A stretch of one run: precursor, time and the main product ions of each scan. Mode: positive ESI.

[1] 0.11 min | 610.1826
149.0446 16
221.0839 24
239.0944 16
281.0507 12
285.0091 31
299.0613 21
355.0692 100
400.9838 10
415.0354 9
418.9947 8

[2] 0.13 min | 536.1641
149.0446 46
167.0552 18
221.0838 10
223.0633 9
281.0507 54
299.0613 100
341.0170 7
344.9758 22
359.0279 15
415.0358 42

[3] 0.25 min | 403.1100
123.1162 7
289.7729 7
294.3666 7
322.0329 15
323.0185 100
347.1411 14
384.3340 20
384.9905 54
385.0806 19
385.9937 15

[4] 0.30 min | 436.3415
306.3357 4
323.1037 4
355.0951 8
373.1618 22
391.2319 100
418.2371 22
419.2566 5

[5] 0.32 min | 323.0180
123.0389 25
165.1771 20
263.1645 23
265.1996 16
277.2473 18
287.3307 14
304.3568 18
305.2904 100
306.0195 13
308.3827 14

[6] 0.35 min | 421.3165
358.2553 6
376.3236 100
386.1180 6
403.3044 34
404.3303 10

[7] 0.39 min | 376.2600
293.2505 19
313.1981 70
316.1540 20
316.9823 21
331.0955 72
332.2001 24
341.2969 100
346.1982 17
358.2814 72
359.1480 84

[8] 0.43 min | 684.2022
149.0447 28
221.0840 32
225.0426 29
239.0950 17
285.0092 22
299.0614 15
341.0172 43
355.0693 50
359.0279 100
429.0881 26

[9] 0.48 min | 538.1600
149.0448 67
167.0552 27
281.0509 46
283.0479 44
299.0615 82
300.0625 40
301.0585 100
346.9730 30
361.0248 20
417.0339 70

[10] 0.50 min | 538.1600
281.0191 9
282.0185 5
283.0745 12
505.1775 35
520.0494 8
521.1836 100

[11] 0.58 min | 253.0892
138.1446 29
180.2270 27
181.1682 25
194.9825 32
196.0967 38
197.1243 13
210.8774 8
217.2267 13
235.2102 100
236.1848 25

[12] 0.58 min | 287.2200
124.9995 4
128.9532 7
177.0673 100
185.1170 17
203.1268 10
224.9660 5

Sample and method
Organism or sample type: Homo sapiens
Instrument: LTQ Orbitrap Velos
Material: primary human airway epithelial cells
Method: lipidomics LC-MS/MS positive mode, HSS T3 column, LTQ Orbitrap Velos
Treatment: icMERS-CoV infection
Time: 0 h
Study: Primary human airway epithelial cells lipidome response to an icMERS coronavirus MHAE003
